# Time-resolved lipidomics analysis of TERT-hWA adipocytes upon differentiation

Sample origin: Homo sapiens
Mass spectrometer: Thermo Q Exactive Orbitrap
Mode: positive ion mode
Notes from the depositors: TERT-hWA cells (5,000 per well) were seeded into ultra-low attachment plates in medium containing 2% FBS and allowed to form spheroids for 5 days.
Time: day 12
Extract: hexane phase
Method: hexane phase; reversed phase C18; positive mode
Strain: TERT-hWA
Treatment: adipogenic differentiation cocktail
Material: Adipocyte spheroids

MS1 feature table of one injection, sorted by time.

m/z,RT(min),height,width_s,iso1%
332.3315,24.17,4.2e4,16,-
944.9018,24.21,1.2e5,14,65
332.8402,24.21,5.1e4,65,-
499.9053,24.21,4.8e4,27,-
429.3195,24.26,5.4e4,146,-
334.1864,24.26,4.9e4,41,-
379.2532,24.26,4.5e4,24,-
263.9355,24.30,6.6e4,59,-
355.2819,24.30,5.2e4,62,-
336.2022,24.30,4.8e4,25,-
719.8549,24.35,6.0e4,65,-
371.1630,24.35,5.4e4,22,-
896.8001,24.35,4.9e4,94,-
939.8365,24.39,3.4e5,22,80
955.8093,24.39,8.3e4,13,-
291.8718,24.39,5.6e4,38,-
291.1939,24.39,5.2e4,63,-
359.2051,24.39,4.7e4,49,-
918.8868,24.44,8.2e4,16,-
385.7757,24.44,8.0e4,407,-
402.3584,24.44,6.0e4,32,-
368.4255,24.44,5.6e4,143,-
358.2509,24.44,4.9e4,43,-
258.1704,24.44,4.6e4,21,-
304.3003,24.44,4.6e4,13,-
309.1678,24.44,3.9e4,24,-
365.9195,24.48,6.0e4,19,-
274.1647,24.48,4.9e4,70,-
286.2017,24.48,4.9e4,97,-
284.2223,24.48,4.4e4,11,-
349.2369,24.53,4.8e4,59,-
270.9781,24.57,6.8e4,280,-
974.9120,24.57,6.4e4,21,-
308.2072,24.57,4.6e4,52,-
1014.9435,24.62,1.9e5,19,67
1019.8998,24.62,6.3e4,11,-
335.2562,24.62,4.5e4,35,-
488.9564,24.71,5.5e4,232,-
504.8483,24.75,5.4e4,62,-
913.8244,24.75,5.1e4,19,-
464.2931,24.75,5.0e4,68,-
826.6981,24.75,4.4e4,14,-
908.8651,24.80,1.6e5,32,68
948.8966,24.80,5.7e4,16,-
330.2641,24.80,5.3e4,91,-
680.8670,24.80,4.3e4,24,-
432.2814,24.80,4.3e4,14,-
420.9687,24.84,5.8e4,236,-
847.7590,24.84,5.1e4,22,-
762.8210,24.84,4.4e4,38,-
391.1077,24.89,4.9e4,22,-
288.2536,24.89,4.9e4,80,-
330.1701,24.89,4.1e4,24,-
257.1844,24.89,4.0e4,24,-
988.9281,24.93,4.2e5,33,74
272.2224,24.93,5.7e4,67,-
316.2121,24.93,5.0e4,70,-
321.2056,24.93,4.8e4,67,-
419.3517,24.93,4.4e4,16,-
993.8832,24.98,1.8e5,27,67
429.2616,24.98,6.0e4,24,-
304.3002,24.98,4.7e4,22,-
271.0331,25.02,9.0e4,263,-
327.1784,25.02,5.0e4,49,-
430.2442,25.07,7.0e4,243,-
818.7815,25.07,6.0e4,91,-
339.1418,25.07,4.4e4,11,-
499.9055,25.11,5.3e4,56,-
291.1940,25.11,5.1e4,136,-
322.2227,25.11,4.2e4,46,-
378.2129,25.11,4.2e4,33,-
583.3785,25.16,5.2e4,48,-
285.2062,25.16,5.0e4,14,-
281.1364,25.16,5.0e4,72,-
371.8850,25.16,4.8e4,114,-
773.2759,25.16,4.7e4,38,-
539.5426,25.16,4.5e4,22,-
701.2561,25.16,4.4e4,46,-
336.2021,25.16,4.1e4,62,-
481.2847,25.20,6.4e4,160,-
402.3582,25.20,4.3e4,27,-
497.8314,25.20,3.8e4,19,-
967.8677,25.25,2.2e5,19,74
277.1782,25.25,5.1e4,54,-
719.8549,25.25,4.7e4,27,-
307.1895,25.25,4.4e4,62,-
274.1714,25.29,7.3e4,285,-
377.2690,25.29,4.4e4,19,-
293.2097,25.34,8.0e4,616,-
311.2204,25.34,5.5e4,75,-
308.9406,25.34,5.1e4,56,-
415.3166,25.34,4.9e4,72,-
284.2223,25.34,4.7e4,40,-
330.1701,25.38,5.3e4,119,-
429.8441,25.38,4.8e4,70,-
293.1362,25.38,3.8e4,38,-
310.9133,25.43,4.4e4,13,-
847.7587,25.43,4.4e4,16,-
485.3599,25.43,4.4e4,40,-
385.2357,25.43,4.2e4,24,-
385.2923,25.47,5.3e4,72,-
631.8096,25.47,5.0e4,24,-
297.1690,25.47,4.7e4,59,-
936.8968,25.51,1.6e5,24,60
612.8795,25.51,6.7e4,206,-
567.5744,25.51,4.7e4,72,-
585.4499,25.56,4.2e4,13,-
277.9106,25.56,3.6e4,11,-
513.3716,25.60,9.0e4,571,-
538.8005,25.60,7.1e4,226,-
320.2436,25.60,5.2e4,56,-
493.4450,25.60,4.8e4,45,-
674.7750,25.60,4.7e4,16,-
309.1677,25.60,4.1e4,40,-
615.4880,25.65,6.6e4,435,-
341.9304,25.65,4.3e4,24,-
355.2821,25.69,5.0e4,42,-
544.4579,25.69,4.7e4,21,-
258.1705,25.69,4.5e4,59,-
462.1472,25.73,7.7e4,173,-
1016.9597,25.78,6.4e4,16,-
832.2420,25.78,4.9e4,77,-
875.7901,25.82,4.9e4,21,-
649.4657,25.82,4.5e4,19,-
377.2689,25.82,4.3e4,26,-
272.2225,25.87,5.5e4,19,-
298.2461,25.87,5.3e4,137,-
773.2765,25.87,4.8e4,34,-
304.1757,25.91,6.0e4,13,-
368.2647,25.91,4.9e4,66,-
363.3111,25.91,4.7e4,45,-
353.2300,25.91,3.8e4,24,-
352.9827,25.96,5.1e4,163,-
497.8314,25.96,4.8e4,26,-
463.1315,25.96,4.5e4,32,-
990.9434,26.00,1.4e5,16,75
278.2693,26.00,5.0e4,87,-
499.9053,26.00,4.1e4,19,-
429.2616,26.04,5.1e4,111,-
335.2559,26.04,4.6e4,32,-
470.8126,26.09,7.3e4,333,-
304.3003,26.09,5.4e4,50,-
260.1496,26.09,5.2e4,26,-
287.1473,26.09,4.6e4,82,-
670.8381,26.13,6.5e4,106,-
332.3315,26.13,4.5e4,29,-
361.8563,26.13,4.2e4,24,-
854.7300,26.13,4.1e4,16,-
335.1749,26.18,5.6e4,160,-
385.2355,26.18,5.0e4,21,-
414.1837,26.18,4.9e4,85,-
307.1895,26.18,4.7e4,37,-
702.5372,26.18,4.4e4,32,-
279.1936,26.18,4.0e4,24,-
551.5154,26.22,5.3e4,56,-
658.5106,26.26,1.1e5,779,-
680.8669,26.26,5.2e4,80,-
828.8107,26.26,4.8e4,19,-
288.2536,26.26,4.2e4,21,-
442.3031,26.31,6.0e4,102,-
257.1848,26.31,5.7e4,34,-
686.4400,26.31,5.5e4,160,-
429.8439,26.31,5.0e4,109,-
352.2341,26.31,4.7e4,56,-
445.9712,26.35,6.8e4,34,-
559.5183,26.35,6.7e4,207,-
964.9277,26.35,6.1e4,19,-
385.1838,26.35,3.9e4,24,-
544.4581,26.35,3.7e4,19,-
341.9299,26.44,5.7e4,69,-
283.1755,26.44,5.0e4,48,-
432.2811,26.44,4.8e4,13,-
478.9274,26.44,4.1e4,24,-
504.8492,26.48,5.0e4,72,-
402.3581,26.48,4.7e4,45,-
328.2484,26.48,4.4e4,16,-
356.3890,26.53,4.5e4,64,-
269.0746,26.57,7.0e4,367,-
325.1993,26.57,5.6e4,190,-
271.1898,26.57,4.7e4,122,-
415.3168,26.62,5.8e4,302,-
305.1724,26.62,5.2e4,87,-
355.2822,26.62,5.1e4,13,-
385.2353,26.62,5.0e4,13,-
439.8724,26.66,5.4e4,133,-
498.4007,26.66,4.8e4,48,-
562.5206,26.71,9.4e4,543,-
391.1077,26.71,4.8e4,82,-
338.3420,26.75,5.7e4,293,-
773.2758,26.75,5.4e4,167,-
832.2414,26.75,4.6e4,45,-
361.8564,26.75,4.4e4,19,-
463.1315,26.75,4.3e4,29,-
624.2371,26.79,2.2e5,715,-
312.3264,26.79,1.0e5,778,-
736.5438,26.79,4.5e4,21,-
293.8688,26.79,4.3e4,34,-
408.3326,26.79,4.2e4,13,-
425.3655,26.88,1.2e5,672,-
258.1705,26.88,4.8e4,56,-
